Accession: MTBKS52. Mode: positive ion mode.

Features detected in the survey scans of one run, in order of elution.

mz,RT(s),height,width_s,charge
580.580,922,3.3e1,6,-
546.508,922,2.1e1,6,-
258.912,922,1.6e1,7,-
668.614,922,1.1e1,3,-
288.906,922,1.0e1,4,-
111.283,922,6.1e0,10,-
496.495,922,3.3e1,5,-
562.549,922,3.2e1,2,-
551.551,922,2.2e1,7,-
492.468,922,1.8e1,8,-
521.495,922,1.1e1,4,-
207.021,922,1.1e1,4,-
113.970,922,1.1e1,5,-
245.893,923,4.3e1,10,-
609.615,923,2.3e1,5,-
637.655,923,1.8e1,6,-
554.568,923,3.6e1,4,-
646.633,923,3.4e1,5,-
592.583,923,3.0e1,5,-
138.980,923,2.8e1,4,-
630.609,923,2.2e1,4,-
617.589,923,2.1e1,8,-
112.973,923,1.4e1,3,-
507.476,923,9.1e0,5,-
573.534,923,9.1e0,4,-
287.914,923,7.1e0,7,-
548.526,924,3.5e1,17,-
498.506,924,2.5e1,9,-
614.564,924,1.9e1,4,-
686.666,924,1.8e1,3,-
504.468,924,1.2e1,6,-
442.458,924,7.1e0,3,-
652.678,924,1.9e1,6,-
618.607,925,3.4e1,13,-
690.705,925,2.0e1,7,-
604.579,925,3.4e1,6,-
484.493,925,1.7e1,9,-
566.579,926,3.8e1,4,-
539.548,926,2.9e1,5,-
702.693,926,1.6e1,6,-
479.426,926,6.1e0,5,-
594.602,926,3.9e1,3,-
578.571,926,3.6e1,4,-
588.553,926,2.7e1,6,-
603.573,926,2.0e1,5,-
589.576,926,1.7e1,4,-
525.528,926,1.7e1,6,-
504.444,926,1.1e1,6,-
149.028,926,1.0e1,4,-
534.514,927,4.1e1,4,-
146.989,927,3.1e1,6,-
496.505,927,2.9e1,6,-
602.578,927,2.7e1,3,-
654.619,927,1.7e1,6,-
558.512,927,1.6e1,5,-
285.911,927,1.1e1,4,-
171.160,927,1.0e1,4,-
147.944,927,7.1e0,4,-
313.909,927,1.5e1,6,-
102.102,927,1.1e1,4,-
754.742,927,1.0e1,4,-
470.483,928,1.6e1,5,-
513.521,928,1.4e1,4,-
544.496,928,1.2e1,6,-
530.481,928,1.1e1,4,-
158.992,928,5.1e0,3,-
554.569,928,4.2e1,7,-
650.657,928,2.9e1,5,-
244.893,928,2.4e1,9,-
542.576,928,1.9e1,4,-
525.518,928,1.8e1,4,-
492.471,928,1.6e1,3,-
511.509,928,1.5e1,5,-
124.969,928,1.2e1,8,-
113.962,928,7.1e0,3,-
540.548,929,3.6e1,8,-
662.668,929,2.7e1,10,-
586.539,929,2.2e1,6,-
575.555,929,1.9e1,4,-
641.609,929,7.8e0,6,-
552.565,930,4.5e1,5,-
523.512,930,1.7e1,4,-
715.203,930,1.7e1,5,-
167.997,930,1.3e1,10,-
109.525,930,8.1e0,5,-
102.510,930,7.1e0,5,-
646.632,930,3.9e1,2,-
284.920,930,3.0e1,3,-
482.477,930,2.8e1,6,-
498.515,930,2.1e1,4,-
140.965,930,1.3e1,6,-
304.912,930,1.0e1,5,-
580.592,931,4.2e1,7,-
338.346,931,4.2e1,8,-
649.660,931,1.7e1,4,-
413.280,931,1.1e1,7,-
566.568,931,4.5e1,8,-
592.592,931,4.4e1,6,-
245.887,931,3.4e1,5,-
644.618,931,3.3e1,7,-
575.540,931,2.3e1,6,-
628.592,931,1.7e1,4,-
274.907,931,9.1e0,3,-
112.082,931,5.1e0,4,-
522.513,932,3.9e1,10,-
616.584,932,2.8e1,5,-
165.997,932,3.1e1,19,-
101.015,932,2.5e1,6,-
579.576,932,2.3e1,4,-
182.195,932,2.1e1,5,-
617.591,932,1.9e1,3,-
584.628,932,1.6e1,4,-
527.549,932,1.4e1,5,-
457.344,932,6.1e0,3,-
648.649,933,2.9e1,3,-
156.996,933,1.3e1,6,-
486.498,933,1.0e1,7,-
536.525,933,4.4e1,35,-
510.505,933,3.8e1,6,-
563.547,933,3.2e1,3,-
652.684,933,2.6e1,5,-
927.245,933,1.9e1,8,-
632.624,934,3.8e1,8,-
284.923,934,3.7e1,6,-
610.632,934,3.6e1,11,-
571.503,934,1.2e1,4,-
113.973,934,1.2e1,5,-
534.503,934,3.1e1,4,-
544.494,934,1.5e1,3,-
384.354,935,4.2e1,4,-
522.506,935,3.6e1,5,-
146.989,935,3.0e1,12,-
498.511,935,2.6e1,5,-
541.559,935,2.1e1,2,-
509.513,935,1.6e1,6,-
244.890,935,1.6e1,5,-
499.520,935,1.0e1,4,-
391.306,935,9.1e0,4,-
282.910,935,6.1e0,4,-
594.601,935,4.2e1,6,-
567.568,935,2.8e1,7,-
551.544,935,2.7e1,5,-
586.548,935,2.7e1,7,-
549.519,935,2.2e1,4,-
273.176,935,1.6e1,4,-
183.967,935,1.4e1,3,-
576.550,936,4.5e1,10,-
606.613,936,4.4e1,3,-
562.538,936,4.1e1,3,-
565.560,936,3.6e1,14,-
537.526,936,2.7e1,3,-
609.621,936,2.4e1,5,-
510.514,936,3.9e1,8,-
602.581,936,3.3e1,9,-
660.652,936,2.8e1,5,-
101.514,936,2.4e1,5,-
614.567,936,2.2e1,3,-
246.889,936,1.1e1,4,-
638.653,937,3.8e1,4,-
534.515,937,3.6e1,3,-
676.686,937,2.5e1,7,-
138.983,937,2.0e1,8,-
684.638,937,2.0e1,4,-
530.481,937,2.0e1,6,-
236.176,937,8.1e0,2,-
618.610,937,4.1e1,5,-
524.521,937,3.9e1,5,-
142.994,937,2.7e1,3,-
101.012,937,2.6e1,8,-
700.657,937,1.9e1,5,-
528.556,937,1.7e1,4,-
113.519,937,7.1e0,3,-
581.598,938,3.2e1,4,-
454.430,938,7.1e0,4,-
595.596,938,3.3e1,4,-
105.955,938,1.0e1,5,-
607.600,939,2.9e1,3,-
103.964,939,2.4e1,8,-
555.575,939,1.9e1,8,-
657.629,939,1.6e1,7,-
451.786,939,8.1e0,8,-
102.506,939,6.1e0,6,-
145.959,939,3.0e1,12,-
642.618,939,1.8e1,4,-
137.972,939,8.1e0,7,-
558.515,940,2.2e1,8,-
544.502,940,2.0e1,3,-
528.565,940,1.8e1,5,-
480.453,940,1.5e1,4,-
472.490,940,5.3e0,4,-
624.651,940,3.6e1,5,-
563.549,940,2.9e1,3,-
688.684,940,2.2e1,4,-
586.540,940,2.0e1,4,-
612.633,940,1.8e1,3,-
742.706,940,1.1e1,4,-
596.608,941,3.3e1,5,1
182.193,941,1.7e1,5,-
692.695,941,1.6e1,6,-
686.660,941,2.0e1,4,-
